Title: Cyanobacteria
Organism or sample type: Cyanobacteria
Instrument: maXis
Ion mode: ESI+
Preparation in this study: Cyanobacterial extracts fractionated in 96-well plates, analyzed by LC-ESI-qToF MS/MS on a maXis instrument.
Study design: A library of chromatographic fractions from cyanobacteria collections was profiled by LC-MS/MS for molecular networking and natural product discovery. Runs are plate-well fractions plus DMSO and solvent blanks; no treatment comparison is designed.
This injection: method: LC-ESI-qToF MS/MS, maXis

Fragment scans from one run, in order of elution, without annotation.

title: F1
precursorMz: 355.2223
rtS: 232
MZ: [295.1649, 297.1454, 312.1702, 294.1596, 337.1786, 277.1570, 255.1760, 197.1316, 212.1555, 298.1481, 296.1681, 157.1012, 313.1746, 237.1642, 338.1773, 234.1391, 256.1803, 133.1022, 170.1071, 279.1349, 125.0206, 314.1745, 219.1111, 193.1010, 189.1412, 257.1805, 327.1696, 301.2096, 272.2064, 315.0929, 277.7861, 189.1221, 224.9512, 258.1675, 68.0931, 149.8595]
abundance: [100, 89, 76, 52, 45, 42, 24, 24, 21, 21, 20, 16, 16, 14, 13, 12, 11, 10, 10, 10, 10, 10, 10, 9, 8, 8, 8, 8, 8, 8, 7, 7, 7, 7, 7, 7]

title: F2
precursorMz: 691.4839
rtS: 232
MZ: [355.1877, 357.2033, 356.1894, 358.2039, 295.1685, 211.1510, 296.1667, 355.1183, 295.9866, 357.0432, 337.1830, 336.8169, 297.1549, 424.9194, 169.0969, 373.2704, 163.1136, 299.1594, 644.2369, 327.1911, 213.1779, 237.1329, 243.9840, 258.1898, 437.1814, 356.9191, 359.2126, 262.1471, 277.1526, 278.1179, 256.1158, 298.1554, 178.0798, 195.0983, 251.1313, 278.1510]
abundance: [100, 54, 44, 9, 8, 5, 4, 3, 3, 3, 3, 3, 3, 3, 2, 2, 2, 2, 2, 2, 2, 2, 2, 2, 2, 2, 2, 2, 2, 2, 2, 2, 2, 2, 2, 2]

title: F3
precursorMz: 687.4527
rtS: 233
MZ: [355.1876, 356.1891, 357.2052, 295.1669, 338.1804, 125.0203, 297.1462, 97.0082, 626.3627, 356.2390, 421.6935, 623.1151, 226.1645, 299.1169, 355.2482, 109.1026, 149.0907, 175.1446, 377.1440, 169.0963, 327.1177, 545.9680, 159.0829, 197.1263, 212.1583, 220.1278, 253.1819, 637.3011, 185.1182, 255.1723, 179.0663, 359.2159, 249.0921, 252.1792, 304.3741, 321.1403]
abundance: [100, 22, 20, 12, 11, 10, 10, 7, 7, 7, 6, 6, 6, 6, 6, 6, 6, 6, 6, 5, 5, 5, 5, 5, 5, 5, 5, 5, 5, 5, 5, 5, 5, 5, 5, 5]

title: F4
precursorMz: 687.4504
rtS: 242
MZ: [355.1871, 356.1903, 357.2018, 295.1646, 356.9121, 669.3361, 276.8223, 415.9889, 125.0227, 158.9677, 245.1544, 288.9168, 175.1107, 346.1938, 367.2141, 212.1192, 341.2542, 270.0902, 294.1669, 359.2115, 581.1511, 354.2331, 360.2127, 239.1322, 257.1586, 298.1476, 313.1749, 429.2625, 595.4365, 283.2118, 297.1315, 357.0663, 337.1674, 323.1980, 471.2061, 105.0671]
abundance: [100, 41, 16, 15, 8, 6, 6, 6, 5, 5, 5, 5, 5, 5, 5, 5, 5, 5, 5, 5, 5, 5, 5, 4, 4, 4, 4, 4, 4, 4, 4, 4, 4, 4, 4, 4]

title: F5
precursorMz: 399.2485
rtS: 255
MZ: [381.2016, 321.1822, 397.1984, 339.1884, 382.2042, 322.1803, 201.1336, 358.6719, 159.0766, 161.0952, 176.1084, 263.1294, 309.1683, 185.1358, 323.2106, 396.3152, 172.1189, 330.1697, 339.0616, 171.1358, 341.1747, 354.2090, 385.1960, 109.0993, 130.0750, 211.1478, 230.0761, 110.1075, 183.1243, 229.0541, 265.0955, 266.1137, 319.0885, 323.2714, 323.9372, 330.9004]
abundance: [100, 20, 20, 11, 8, 7, 7, 7, 7, 7, 6, 6, 6, 6, 6, 6, 6, 6, 6, 6, 6, 6, 6, 6, 6, 6, 6, 5, 5, 5, 5, 5, 5, 5, 5, 5]

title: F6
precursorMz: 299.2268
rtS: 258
MZ: [225.1668, 253.1981, 159.1162, 125.0946, 147.1129, 128.0585, 133.1008, 163.1097, 119.0850, 215.1412, 243.1401, 201.0928, 255.2056, 237.1638, 183.1129, 198.1409, 243.9111, 195.1184, 271.2150, 213.1661, 283.2047, 256.2705, 280.1990, 154.1289, 245.1344, 151.0443, 170.1107, 240.9914, 204.1745, 137.0560, 175.1496, 189.1257, 206.1096, 145.0979, 149.1282, 239.1735]
abundance: [100, 94, 83, 79, 73, 70, 70, 69, 67, 63, 59, 52, 52, 50, 47, 47, 47, 44, 44, 43, 43, 42, 42, 41, 41, 40, 40, 40, 40, 39, 39, 38, 38, 37, 37, 37]

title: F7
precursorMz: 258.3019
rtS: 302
MZ: [219.1345, 219.1046, 231.1748, 135.1125, 248.9388, 256.2628, 256.2023, 167.1462, 179.1040, 116.9306, 182.0854, 177.9448, 254.1649, 123.1145, 144.9821, 165.0766, 157.1043, 242.1046, 159.1134, 239.1498, 240.8801, 182.0532, 99.0335, 174.9976, 204.1393, 197.1385, 210.9386]
abundance: [100, 94, 93, 91, 87, 87, 83, 82, 82, 80, 78, 76, 76, 74, 74, 74, 72, 72, 70, 70, 70, 69, 67, 67, 67, 65, 65]

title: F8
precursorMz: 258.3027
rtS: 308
MZ: [256.2628, 219.0974, 189.0931, 231.9286, 217.0978, 141.0038, 151.1119, 174.1089, 177.1069, 212.9052, 97.0651, 180.1492, 252.1575, 256.2085, 139.1105, 206.2113, 240.2710, 236.9555, 244.0061, 95.0855, 162.9716, 242.1267, 127.9632, 153.1194, 181.0798, 239.1013, 225.1605, 233.0997, 113.0409, 127.1497, 133.0801, 242.8605, 256.1512]
abundance: [100, 65, 54, 54, 44, 42, 41, 41, 41, 41, 40, 40, 39, 37, 36, 36, 36, 35, 35, 34, 34, 34, 33, 33, 33, 33, 31, 31, 31, 31, 30, 30, 29]

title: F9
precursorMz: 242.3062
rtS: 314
MZ: [198.1179, 140.0045, 163.9820, 137.0952, 171.0900, 176.9511, 147.1153, 127.0783, 177.1629, 180.9855, 107.9670, 194.1053, 222.9303, 161.0673, 163.1092, 220.0991, 128.9536, 179.1096, 183.9863, 202.9417, 185.9293]
abundance: [100, 92, 92, 83, 80, 80, 76, 75, 71, 71, 69, 69, 69, 68, 68, 66, 63, 61, 61, 61, 59]

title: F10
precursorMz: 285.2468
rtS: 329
MZ: [267.2099, 225.1644, 169.1003, 173.1322, 119.0880, 157.1010, 143.0877, 247.2423, 163.1102, 183.1146, 283.1917, 133.0974, 175.1449, 229.1529, 198.1320, 211.1469, 145.0966, 117.0664, 252.9804, 265.2610, 108.0870, 245.1519, 219.0878, 268.2091, 283.0988, 105.0654, 151.1123, 159.1221, 201.1322, 223.1283, 258.1654, 168.0843, 149.0598, 131.0865, 269.2334, 147.1141]
abundance: [100, 48, 46, 46, 40, 37, 35, 32, 29, 28, 28, 28, 28, 28, 27, 26, 26, 25, 22, 22, 22, 22, 21, 21, 21, 21, 21, 20, 20, 20, 20, 20, 19, 19, 19, 19]

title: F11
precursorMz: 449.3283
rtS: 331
MZ: [407.2231, 447.0941, 199.0995, 265.1109, 171.0641, 324.9004, 442.7124, 243.9372, 351.1476, 404.8565, 418.8807, 262.0936, 109.0221, 182.9757, 285.2154, 325.2104, 359.2401, 406.2269]
abundance: [100, 81, 80, 74, 68, 61, 58, 57, 55, 55, 54, 53, 50, 47, 47, 47, 47, 47]

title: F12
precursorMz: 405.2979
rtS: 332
MZ: [403.1525, 387.1616, 185.1136, 220.1228, 339.0825, 301.9743, 285.2354, 347.1839, 367.4552, 171.0614, 227.1600, 331.0369, 222.1141, 317.9049, 365.9654, 401.3726, 403.3004, 365.2828, 223.1413, 331.2107, 209.0273, 278.1555, 307.1588, 321.1789, 359.2437, 281.1969, 369.1775, 316.2007, 378.9135, 403.2511]
abundance: [100, 83, 76, 69, 69, 68, 65, 65, 65, 64, 64, 63, 61, 61, 61, 61, 61, 60, 58, 58, 57, 57, 56, 56, 54, 51, 51, 50, 50, 38]

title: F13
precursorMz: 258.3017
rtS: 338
MZ: [256.2949, 219.0975, 182.9864, 256.2594, 255.1211, 142.0813, 195.0713, 213.1410, 211.2090, 191.1367, 151.9303, 212.1979, 239.1481, 133.0529, 164.9721, 175.9388, 165.0897, 183.1291, 233.1155, 256.1391, 77.9673, 137.1371, 155.1355, 239.9704, 215.9886, 241.1555, 179.1123, 256.1964]
abundance: [100, 72, 60, 46, 44, 39, 39, 39, 38, 36, 35, 35, 35, 34, 34, 34, 33, 33, 32, 32, 31, 31, 31, 31, 31, 31, 30, 30]

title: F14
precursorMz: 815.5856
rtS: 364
MZ: [689.3313, 226.9565, 685.3406, 365.2127, 375.6637, 453.2585, 167.1134, 621.9812, 345.1742, 649.8842, 247.1034, 255.1724, 475.2336, 361.2309, 728.1354, 292.9119, 479.1935, 527.8428, 751.2592, 781.4214, 359.2217, 187.1064, 343.2213, 743.0844, 464.1896, 517.2947, 699.0038, 797.4048, 313.1833, 181.1315, 337.1183, 562.3417, 701.3204, 720.9531, 745.6033, 811.9164]
abundance: [100, 98, 86, 84, 83, 81, 78, 78, 76, 76, 75, 75, 75, 71, 71, 70, 70, 70, 70, 70, 68, 67, 67, 67, 65, 65, 65, 65, 64, 62, 62, 62, 62, 62, 62, 62]

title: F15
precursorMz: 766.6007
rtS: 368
MZ: [406.2004, 593.3545, 757.8091, 119.0864, 422.8296, 307.1671, 189.0881, 253.0954, 521.2119, 589.2611, 743.0917, 297.1782, 131.0824, 407.2156, 408.2040, 488.1921, 746.4313, 295.1646, 484.7951, 628.2967, 669.8762, 556.1412, 625.3873, 671.1591, 695.7582, 353.0008, 388.1465, 589.9810, 151.0934, 424.8697, 745.3933, 763.3625, 374.1621, 415.0183, 226.9451, 447.2010]
abundance: [100, 76, 76, 71, 70, 69, 64, 64, 64, 64, 64, 63, 61, 61, 61, 61, 60, 59, 59, 59, 57, 56, 56, 56, 56, 54, 54, 54, 53, 53, 53, 53, 51, 51, 50, 50]

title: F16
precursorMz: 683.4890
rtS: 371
MZ: [553.2256, 326.8687, 365.1212, 320.2046, 315.1013, 392.8915, 558.7102, 366.1408, 486.7940, 221.0118, 363.1771, 597.3309, 630.2578, 657.3074, 398.0673, 544.9169, 544.8287, 344.1580, 546.8044, 241.1058, 589.8112, 617.2378, 258.1427, 520.8358, 657.0217, 218.9636, 242.1295, 265.1171, 571.7906, 265.0328, 570.8869, 226.1172, 505.7431, 529.2798, 543.2553, 611.3099]
abundance: [100, 98, 95, 91, 88, 88, 86, 82, 82, 79, 79, 79, 79, 79, 77, 77, 75, 74, 72, 68, 68, 68, 67, 67, 67, 65, 65, 65, 65, 63, 63, 61, 61, 61, 61, 61]

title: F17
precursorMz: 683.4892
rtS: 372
MZ: [226.9527, 476.1930, 681.4705, 598.3305, 231.0569, 221.1539, 358.1437, 213.0999, 484.1898, 146.1268, 618.8010, 636.0006, 335.2172, 370.1573, 583.3151, 379.1387, 597.3302, 171.0686, 332.1821, 341.1891, 476.8359, 559.2800, 639.4125, 279.2316, 673.3198, 441.2907, 480.8679, 602.9164, 558.7949, 267.2207, 391.1187, 394.2574, 435.7073, 503.9235, 567.8388, 566.5782]
abundance: [100, 49, 46, 44, 43, 41, 41, 40, 39, 38, 38, 38, 37, 35, 35, 35, 35, 34, 34, 34, 34, 34, 34, 33, 33, 32, 32, 32, 32, 31, 31, 31, 31, 31, 31, 30]

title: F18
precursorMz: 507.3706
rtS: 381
MZ: [192.1013, 171.0601, 150.0952, 266.2675, 417.1140, 215.0876, 504.8108, 445.3151, 216.1483, 91.0517, 164.1086, 232.0886, 97.0956, 369.0312, 483.7546, 148.0786, 166.0819, 167.0886, 337.0509, 372.9250, 467.7015, 479.2007, 301.1542, 273.1592, 426.2585, 141.0525, 188.0668, 398.2704, 455.3393, 422.2283, 217.1059, 237.1203, 109.0997, 378.8777, 381.2012, 385.9517]
abundance: [100, 76, 62, 60, 58, 56, 56, 55, 54, 53, 53, 52, 48, 47, 47, 46, 46, 46, 46, 46, 46, 46, 44, 43, 43, 42, 42, 42, 42, 41, 40, 40, 39, 39, 39, 39]

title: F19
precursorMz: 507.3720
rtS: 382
MZ: [270.9833, 210.1080, 140.0830, 438.1738, 505.7235, 375.1958, 171.0680, 239.1009, 435.2450, 464.8959, 247.0518, 422.2014, 504.2614, 378.8353, 417.1188, 438.0266, 214.1142, 227.1229, 263.1500, 459.0879, 369.9264, 396.8442, 488.8141, 164.1006, 259.1115, 290.8639, 313.3082, 402.9481, 447.9099, 139.0745, 243.1142, 133.0839, 313.2135, 422.8476, 504.1854, 381.1820]
abundance: [100, 93, 92, 90, 89, 85, 82, 82, 82, 80, 79, 79, 79, 77, 77, 74, 72, 72, 72, 72, 70, 70, 70, 69, 69, 69, 69, 69, 67, 66, 66, 64, 64, 64, 64, 62]

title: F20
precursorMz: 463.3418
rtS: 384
MZ: [335.1977, 460.8074, 255.1230, 425.8888, 131.0828, 424.8629, 437.1855, 186.9306, 413.2056, 337.1568, 126.8909, 338.1696, 260.9177, 199.0942, 377.1945, 461.3201]
abundance: [100, 98, 90, 81, 79, 77, 73, 71, 71, 69, 68, 68, 66, 60, 60, 56]

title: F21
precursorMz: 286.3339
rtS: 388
MZ: [197.1313, 131.0812, 220.9408, 211.1545, 207.0572, 247.8937, 150.1342, 250.0318, 185.1339, 247.9657, 268.3007, 147.1093, 182.1087, 231.1377, 173.1327, 225.1628, 117.0716, 145.1034, 117.0888, 136.1149, 203.1361, 171.1187, 190.1601, 196.1220, 267.1676, 267.2113, 283.9687, 156.0924, 241.1910, 265.0999, 215.1814, 284.3330, 201.1727, 259.2394, 284.2973, 244.2169]
abundance: [100, 84, 84, 61, 56, 53, 52, 49, 46, 46, 46, 45, 45, 45, 43, 43, 42, 42, 41, 41, 41, 40, 40, 40, 39, 39, 39, 38, 38, 38, 37, 37, 36, 36, 36, 35]

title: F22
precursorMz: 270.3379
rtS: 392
MZ: [156.9587, 252.1949, 132.9829, 220.0802, 145.1034, 141.0502, 201.0712, 221.0880, 158.9699, 154.9807, 183.9635, 268.2095, 254.1515, 248.1225, 133.0976, 176.9711, 154.0729, 208.9398, 137.0777]
abundance: [100, 96, 95, 87, 86, 82, 82, 79, 77, 75, 73, 73, 71, 70, 68, 68, 66, 64, 62]

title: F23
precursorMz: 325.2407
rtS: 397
MZ: [267.2088, 225.1602, 323.1976, 131.0853, 197.1366, 285.1472, 240.0096, 227.8974, 285.2714, 311.1746, 192.0225, 222.0390, 143.0900, 173.1356, 285.2233, 286.2134, 287.0421, 199.1742, 211.1461, 267.2673, 121.0974, 277.0971, 286.3227, 288.8654, 149.1316]
abundance: [100, 38, 35, 34, 30, 30, 30, 29, 27, 26, 25, 25, 24, 24, 24, 23, 23, 22, 21, 21, 20, 20, 20, 20, 19]

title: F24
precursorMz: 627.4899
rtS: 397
MZ: [325.2139, 326.2169, 327.2159, 201.8594, 205.1208, 169.0494, 204.0734, 294.3427, 394.8730, 97.9406, 611.2840, 417.2528, 307.8385, 462.8607, 319.0228, 343.3013, 323.2017, 289.1462, 308.8833, 344.2357, 324.1432, 528.0708, 393.1154, 156.0255, 218.9249, 490.9064, 624.3408, 249.1582, 323.1087, 268.1902, 288.9195, 353.1184, 415.2068, 129.0068, 387.1807, 505.9344]
abundance: [100, 13, 10, 5, 4, 4, 4, 4, 4, 4, 4, 4, 4, 4, 4, 4, 3, 3, 3, 3, 3, 3, 3, 3, 3, 3, 3, 3, 3, 3, 3, 3, 3, 3, 3, 3]

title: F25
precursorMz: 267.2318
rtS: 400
MZ: [143.0854, 181.1009, 225.1576, 107.0830, 183.1187, 201.2550, 125.0955, 237.1607, 133.1071, 146.1049, 209.1272, 213.1543, 261.0758, 173.1279, 171.1122, 175.1471, 186.1333, 221.1121, 211.1521, 233.1847, 95.0809, 123.1160, 155.1148, 217.0302, 169.0935, 198.9975, 144.0915, 157.1000, 145.1001]
abundance: [100, 86, 84, 79, 57, 54, 49, 49, 47, 47, 45, 45, 45, 43, 41, 41, 41, 41, 39, 38, 37, 37, 37, 37, 35, 35, 34, 32, 31]

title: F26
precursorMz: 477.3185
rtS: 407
MZ: [107.0547, 474.3275, 442.2168, 330.9334, 360.8791, 156.1557, 475.7869, 265.1797, 475.3350, 133.0872, 134.9993, 243.0727, 303.0969, 373.1778, 213.1269, 335.1165, 428.5202, 395.1603, 411.8227, 174.9796, 175.0796, 242.9890, 325.2066, 475.2583, 197.1280, 270.9755, 272.9805, 273.0528, 292.8989, 164.1094, 324.9232, 197.9810, 247.1255, 461.2811, 475.3010]
abundance: [100, 92, 91, 89, 88, 85, 82, 79, 79, 74, 74, 71, 68, 68, 67, 67, 65, 62, 62, 61, 61, 61, 61, 61, 59, 56, 56, 56, 56, 55, 55, 53, 53, 53, 53]

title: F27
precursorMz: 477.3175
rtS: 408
MZ: [133.0827, 313.0929, 384.4712, 459.3008, 365.1840, 441.2638, 466.7595, 155.0276, 298.2256, 169.0455, 334.7710, 474.3433, 460.2779, 475.2928, 175.1088, 377.1325, 439.1722, 448.7269, 243.0854, 237.0949, 344.9391, 456.2143, 340.8638, 375.1759, 351.1906, 271.1134, 302.8860, 455.3307, 308.1761, 365.1497, 417.8009]
abundance: [100, 100, 98, 96, 94, 92, 92, 91, 91, 87, 87, 87, 85, 85, 83, 83, 83, 83, 79, 77, 77, 75, 74, 74, 72, 68, 68, 68, 66, 66, 66]

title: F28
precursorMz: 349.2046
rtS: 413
MZ: [333.2784, 335.2852, 262.2175, 123.1126, 236.1985, 161.1284, 133.9912, 266.9104, 310.9494, 288.0435, 156.0866, 302.8969, 158.1268, 159.0639, 172.9174, 286.1185, 293.1928, 210.1172, 277.2190, 309.1999, 334.2803, 345.9494, 347.1631]
abundance: [100, 69, 65, 62, 62, 61, 58, 58, 57, 56, 53, 53, 52, 51, 49, 48, 48, 47, 45, 45, 45, 45, 43]

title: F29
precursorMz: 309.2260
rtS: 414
MZ: [307.2176, 213.0754, 149.0480, 149.0237, 279.0974, 231.9033, 289.2881, 201.0790, 292.2192, 228.9011, 247.0826, 265.2260, 289.1736, 161.1285, 111.0487, 307.1579]
abundance: [100, 94, 92, 85, 85, 74, 74, 63, 63, 61, 60, 60, 60, 58, 56, 48]

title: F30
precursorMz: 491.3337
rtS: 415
MZ: [488.3594, 294.2018, 331.3613, 243.9457, 227.9534, 217.1198, 489.1925, 352.9867, 473.2823, 135.0041, 395.2164, 186.0465, 220.9333, 226.9485, 430.4922, 308.1344, 190.9640, 288.9242, 217.0611, 367.3319, 379.1658, 396.1386, 407.8556, 140.0419, 240.0301, 458.1333, 325.9180, 378.8271, 228.0961, 307.2025, 370.8910, 445.9537, 169.0456, 489.3236, 489.5920, 241.0953]
abundance: [100, 69, 67, 63, 62, 61, 61, 58, 58, 57, 54, 52, 52, 52, 52, 50, 49, 48, 46, 46, 46, 46, 46, 45, 45, 45, 44, 44, 43, 43, 43, 43, 42, 42, 42, 33]

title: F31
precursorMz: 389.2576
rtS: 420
MZ: [155.0392, 177.1152, 221.1730, 387.2236, 215.0490, 309.2113, 315.1776, 333.1351, 328.1276, 294.2327, 349.1654, 350.1886, 149.0251, 277.8851, 337.1311, 323.1688, 299.2646, 329.9178, 305.2249, 345.2390, 346.9899, 351.1798, 352.2807, 370.2937, 337.3138, 386.2255, 387.1881, 326.3279, 387.3173]
abundance: [100, 94, 94, 94, 89, 89, 87, 87, 85, 83, 83, 83, 81, 81, 79, 77, 74, 74, 70, 70, 70, 70, 70, 70, 68, 68, 68, 66, 66]

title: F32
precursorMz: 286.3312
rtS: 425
MZ: [284.3317, 220.9324, 143.0983, 284.2061, 187.1691, 171.1164, 203.0700, 243.2500, 284.2853, 149.0939, 149.1304, 152.1538, 219.1004, 212.1408, 267.2126, 168.1516, 175.0720, 193.1507, 225.1664, 242.1929, 187.1156, 241.9824, 163.1173, 219.1357, 95.0836, 284.1592, 63.0141, 263.0362, 201.1690, 144.1070, 152.1219, 158.9659, 170.1132, 175.9762, 182.1077, 269.2329]
abundance: [100, 90, 40, 38, 36, 35, 35, 35, 33, 32, 31, 31, 31, 30, 30, 29, 29, 29, 29, 29, 27, 27, 27, 26, 25, 25, 25, 25, 24, 24, 24, 24, 24, 24, 24, 24]

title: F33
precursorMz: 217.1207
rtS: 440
MZ: [215.1248, 174.9533, 193.0122, 161.0952, 215.0835, 177.9798, 131.0907, 131.0042, 132.8990]
abundance: [100, 67, 55, 52, 52, 51, 48, 45, 43]

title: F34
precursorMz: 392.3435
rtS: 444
MZ: [221.1752, 374.3022, 250.1772, 222.1818, 290.2104, 264.1879, 236.1617, 251.1794, 94.0270, 375.3044, 149.0224, 238.1772, 150.0891, 193.1372, 166.0873, 376.3142, 347.3149, 164.0457, 192.1349, 139.1154, 206.1493, 232.1328, 234.1837, 390.2939, 202.1775, 177.1246, 309.8862, 135.0016, 277.2015, 236.1274, 236.1978, 319.2595, 137.0741, 370.9057, 98.9442, 237.1617]
abundance: [100, 47, 43, 36, 31, 23, 19, 18, 17, 16, 14, 14, 14, 13, 13, 12, 12, 11, 10, 10, 9, 9, 9, 9, 9, 8, 8, 8, 8, 8, 8, 8, 8, 8, 8, 8]

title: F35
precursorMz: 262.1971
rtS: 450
MZ: [247.1850, 170.0117, 132.9885, 207.9819, 189.0930, 229.8888, 219.0970, 254.9535]
abundance: [100, 90, 86, 80, 76, 73, 71, 71]

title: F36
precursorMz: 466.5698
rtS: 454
MZ: [463.2965, 328.9299, 390.1999, 327.9394, 351.8728, 406.8147, 387.0187, 423.1429, 325.2532, 155.0685, 404.7985, 291.2428, 173.1131, 264.9659, 332.9490, 457.4385, 226.9549, 283.1773, 170.9729, 282.9022, 297.0648, 381.1226, 402.8991, 281.1846, 333.2105, 362.2197, 237.0701, 242.2791, 265.9720, 398.8951, 191.9272, 335.9220, 382.9622, 399.2131, 463.7782, 431.9955]
abundance: [100, 76, 72, 71, 71, 70, 66, 62, 61, 58, 58, 57, 56, 56, 56, 56, 54, 54, 53, 53, 53, 52, 52, 51, 51, 51, 48, 48, 48, 48, 47, 47, 47, 47, 47, 46]

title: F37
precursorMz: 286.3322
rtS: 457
MZ: [220.9360, 284.3278, 122.1118, 175.9916, 143.0813, 214.1592, 257.1949, 187.1496, 196.1233, 203.1659, 225.1315, 267.2090, 152.9497, 241.1961, 269.3138, 155.0932, 230.1300, 266.2011, 95.0872, 135.1101, 158.1086, 221.1161, 205.9092, 131.0815, 211.0981, 284.2861]
abundance: [100, 94, 69, 66, 64, 63, 62, 55, 55, 55, 55, 55, 52, 52, 51, 50, 48, 48, 46, 44, 44, 44, 42, 41, 41, 38]

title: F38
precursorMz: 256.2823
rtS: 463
MZ: [219.9548, 254.1818, 188.9943, 117.0896, 139.8838, 167.1438, 195.9072, 134.1059, 193.1198, 236.9749, 128.1028, 248.2652, 187.9126, 109.0652, 169.1021, 176.0022, 97.0668, 254.1151, 247.0252, 188.0708, 199.1135, 199.1472, 195.1353, 189.0873, 219.2075, 236.0783]
abundance: [100, 100, 95, 92, 86, 85, 85, 81, 78, 78, 76, 75, 73, 71, 71, 71, 69, 69, 66, 64, 64, 64, 63, 61, 59, 59]

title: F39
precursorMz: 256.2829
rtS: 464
MZ: [171.1446, 173.0842, 159.1136, 65.9587, 238.2540, 145.8220, 189.0804, 167.9167, 186.1547, 239.2133, 195.9147, 214.1680, 213.9235, 225.9085, 158.0158]
abundance: [100, 92, 90, 87, 87, 85, 85, 83, 77, 77, 71, 71, 67, 67, 65]

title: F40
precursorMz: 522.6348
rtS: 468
MZ: [109.1009, 456.8952, 520.3251, 495.8699, 403.6914, 240.0950, 270.3124, 479.3669, 520.4760, 486.2925, 277.2188, 503.3240, 504.3065, 318.9404, 347.1753, 408.2740, 159.9711, 184.9816, 213.1856, 444.0609, 458.3254, 203.9100, 454.3044, 492.8747, 520.4215]
abundance: [100, 74, 70, 64, 63, 61, 58, 56, 56, 54, 53, 53, 53, 51, 51, 51, 50, 50, 50, 50, 48, 44, 44, 44, 44]
